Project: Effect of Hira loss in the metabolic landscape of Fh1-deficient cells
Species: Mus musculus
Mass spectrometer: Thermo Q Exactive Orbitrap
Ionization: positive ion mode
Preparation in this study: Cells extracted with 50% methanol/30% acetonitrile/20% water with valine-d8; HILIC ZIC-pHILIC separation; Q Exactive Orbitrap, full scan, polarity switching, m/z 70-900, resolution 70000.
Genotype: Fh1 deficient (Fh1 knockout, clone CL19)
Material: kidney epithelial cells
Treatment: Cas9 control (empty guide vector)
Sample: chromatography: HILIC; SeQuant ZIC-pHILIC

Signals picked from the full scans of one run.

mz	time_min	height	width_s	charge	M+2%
404.190	2.58	5.8e5	5	-	-
230.140	2.58	5.2e5	21	-	-
246.133	2.58	4.6e5	14	-	-
254.150	2.58	4.2e5	5	-	-
209.128	2.58	4.0e5	6	-	-
211.108	2.58	3.6e5	6	-	-
195.113	2.58	3.1e5	8	-	-
260.149	2.58	3.1e5	10	-	-
278.138	2.58	3.0e5	9	-	-
102.091	2.58	2.8e5	49	-	-
294.133	2.58	2.7e5	25	-	-
140.107	2.58	2.6e5	7	-	-
421.233	2.58	2.6e5	26	-	-
144.077	2.58	2.4e5	15	-	-
164.071	2.58	2.3e5	8	-	-
230.248	2.58	2.3e5	21	-	-
230.117	2.58	2.3e5	23	-	-
208.108	2.58	2.1e5	39	-	-
331.186	2.58	1.9e5	9	-	-
215.139	2.60	2.2e6	3	-	-
147.076	2.60	2.0e6	3	-	-
113.071	2.60	2.0e6	5	-	-
232.118	2.60	1.9e6	5	-	-
134.081	2.60	1.7e6	5	-	-
394.189	2.60	1.6e6	3	-	-
406.202	2.60	1.5e6	13	1	-
226.107	2.60	1.2e6	5	-	-
98.071	2.60	1.2e6	5	-	-
318.300	2.60	1.2e6	5	-	-
86.060	2.60	1.1e6	8	-	-
157.097	2.60	1.1e6	5	-	-
161.092	2.60	1.1e6	6	-	-
336.147	2.60	9.9e5	3	-	-
188.093	2.60	9.3e5	5	-	-
170.091	2.60	9.3e5	8	-	-
218.102	2.60	9.2e5	3	-	-
170.117	2.60	9.2e5	3	-	-
112.076	2.60	8.4e5	5	-	-
261.121	2.60	7.5e5	3	-	-
140.082	2.60	7.4e5	6	-	-
127.087	2.60	7.4e5	5	-	-
506.205	2.60	7.4e5	5	-	-
180.102	2.60	7.2e5	8	-	-
169.097	2.60	7.1e5	6	-	-
242.138	2.60	6.7e5	3	-	-
198.112	2.60	6.6e5	7	-	-
183.102	2.60	6.3e5	5	-	-
136.062	2.60	6.2e5	6	-	-
213.113	2.60	6.1e5	6	-	-
172.097	2.60	6.0e5	6	-	-
97.076	2.60	6.0e5	7	-	-
154.086	2.60	5.4e5	3	-	-
224.092	2.60	5.1e5	3	-	-
110.071	2.60	5.1e5	6	-	-
116.071	2.60	5.0e5	7	-	-
100.076	2.60	4.9e5	6	-	-
284.294	2.60	4.8e5	5	-	-
156.102	2.60	4.8e5	5	-	-
144.066	2.60	4.7e5	6	-	-
97.040	2.60	4.7e5	85	-	-
422.184	2.60	4.6e5	8	-	-
207.065	2.60	4.6e5	5	-	-
240.134	2.60	4.5e5	5	-	-
206.140	2.60	4.5e5	3	-	-
281.149	2.60	4.5e5	3	-	-
286.310	2.60	4.3e5	3	-	-
138.066	2.60	4.3e5	47	-	-
210.112	2.60	4.3e5	6	-	-
224.128	2.60	4.1e5	7	-	-
295.165	2.60	3.8e5	8	-	-
240.123	2.60	3.7e5	8	-	-
180.113	2.60	3.6e5	3	-	-
223.107	2.60	3.6e5	3	-	-
89.071	2.60	3.4e5	30	-	-
196.097	2.60	3.4e5	5	-	-
168.102	2.60	3.0e5	8	-	-
181.097	2.60	2.9e5	8	-	-
197.128	2.60	2.8e5	7	-	-
243.134	2.60	2.8e5	9	-	-
149.071	2.60	2.8e5	12	-	-
153.102	2.60	2.8e5	8	-	-
110.060	2.60	2.7e5	23	-	-
299.160	2.60	2.7e5	13	-	-
318.154	2.60	2.5e5	19	-	-
143.118	2.60	2.5e5	5	-	-
111.092	2.60	2.4e5	35	-	-
139.087	2.60	2.3e5	9	-	-
150.091	2.60	2.1e5	16	-	-
290.160	2.60	2.0e5	15	-	-
90.091	2.62	2.3e6	5	-	-
146.027	2.62	1.5e6	3	-	-
246.170	2.62	1.5e6	5	-	-
219.134	2.62	1.2e6	5	-	-
304.285	2.62	1.0e6	6	-	-
260.160	2.62	9.0e5	6	-	-
428.373	2.62	5.4e5	7	-	-
261.159	2.62	4.3e5	13	-	-
505.221	2.62	3.6e5	12	-	-
167.082	2.62	3.1e5	14	-	-
271.074	2.64	2.2e6	5	-	-
150.055	2.64	1.5e6	5	-	-
186.222	2.64	7.1e5	57	-	-
212.083	2.64	7.1e5	7	-	-
138.055	2.64	6.7e5	6	-	-
139.050	2.64	6.1e5	21	-	-
168.113	2.64	5.4e5	10	-	-
280.121	2.64	5.0e5	6	-	-
74.060	2.64	4.9e5	54	-	-
198.124	2.64	4.1e5	17	-	-
403.361	2.64	2.8e5	9	-	-
134.060	2.66	1.9e6	5	-	-
88.076	2.66	1.8e6	99	-	-
146.980	2.66	1.5e6	62	-	-
428.275	2.66	1.4e6	38	-	-
347.140	2.66	1.2e6	4	-	-
196.077	2.66	7.9e5	5	-	-
171.078	2.66	7.8e5	6	-	-
124.076	2.66	7.2e5	7	-	-
142.086	2.66	6.1e5	84	-	-
274.055	2.66	5.5e5	5	-	-
203.103	2.66	4.2e5	6	-	-
266.138	2.66	3.0e5	9	-	-
90.055	2.66	2.0e5	20	-	-
124.039	2.66	2.0e5	18	-	-
188.176	2.68	7.5e5	27	-	-
128.071	2.68	3.9e5	44	-	-
136.087	2.68	3.7e5	28	-	-
126.103	2.68	2.9e5	19	-	-
438.378	2.68	2.0e5	11	-	-
146.165	2.70	2.1e6	21	1	-
402.357	2.70	7.3e5	13	-	-
231.133	2.70	4.0e5	83	-	-
156.077	2.70	2.7e5	21	-	-
262.164	2.70	2.1e5	7	-	-
100.112	2.71	6.1e5	54	-	-
241.079	2.71	2.1e5	33	-	-
98.984	2.73	4.1e5	12	-	-
128.082	2.73	2.4e5	41	-	-
369.351	2.73	2.4e5	32	-	-
129.139	2.73	2.3e5	18	-	-
323.174	2.75	4.7e5	29	-	-
212.081	2.75	4.4e5	8	-	-
447.160	2.75	2.5e5	9	-	-
656.251	2.79	4.7e5	36	1	-
253.179	2.79	2.1e5	40	-	-
372.065	2.81	7.9e5	44	-	-
374.062	2.81	6.9e5	43	-	-
157.170	2.81	5.7e5	69	-	-
151.061	2.81	2.4e5	7	-	-
142.097	2.81	2.2e5	18	-	-
275.103	2.85	3.6e5	34	-	-
325.321	2.85	3.4e5	20	-	-
155.081	2.85	2.1e5	55	-	-
247.144	2.85	1.9e5	5	-	-
453.187	2.87	1.3e6	10	1	-
202.107	2.87	1.2e6	10	-	-
309.326	2.87	7.5e5	26	1	-
98.984	2.87	4.6e5	10	-	-
265.175	2.87	2.4e5	8	-	-
383.204	2.87	2.0e5	16	-	-
150.112	2.89	2.1e6	12	1	-
184.097	2.89	5.6e5	10	-	-
324.091	2.89	4.6e5	9	-	-
221.116	2.89	3.8e5	8	-	-
461.210	2.89	3.7e5	5	-	-
246.114	2.89	2.9e5	8	-	-
376.059	2.89	2.3e5	40	-	-
134.027	2.91	6.4e5	9	-	-
175.108	2.91	2.5e5	14	-	-
212.080	2.95	4.7e5	16	-	-
255.144	2.95	3.0e5	13	-	-
90.055	2.97	2.4e5	11	-	-
249.123	2.97	2.0e5	12	-	-
268.104	2.99	1.0e6	9	-	-
251.077	2.99	4.6e5	8	-	-
132.065	2.99	3.0e5	12	-	-
479.191	3.01	4.3e5	11	-	-
137.046	3.01	2.4e5	6	-	-
79.021	3.03	2.0e6	17	-	-
182.056	3.03	3.4e5	8	-	-
115.123	3.03	1.9e5	30	-	-
112.050	3.05	2.7e5	11	-	-
281.295	3.06	1.2e6	28	-	-
409.174	3.06	5.7e5	8	-	-
258.108	3.06	3.6e5	11	-	-
176.092	3.06	2.0e5	21	-	-
315.158	3.08	1.6e6	37	1	-
171.076	3.10	1.1e6	15	-	-
146.081	3.10	8.1e5	11	-	-
192.086	3.10	3.3e5	9	-	-
188.958	3.12	6.7e5	38	-	-
246.145	3.12	3.2e5	12	-	-
149.117	3.12	1.9e5	14	-	-
136.062	3.14	1.3e6	9	-	-
205.118	3.14	1.9e5	9	-	-
215.139	3.16	5.0e5	9	-	-
282.298	3.16	2.4e5	20	-	-
241.154	3.20	1.4e6	101	1	-
190.957	3.20	6.7e5	33	-	-
114.055	3.20	3.1e5	7	-	-
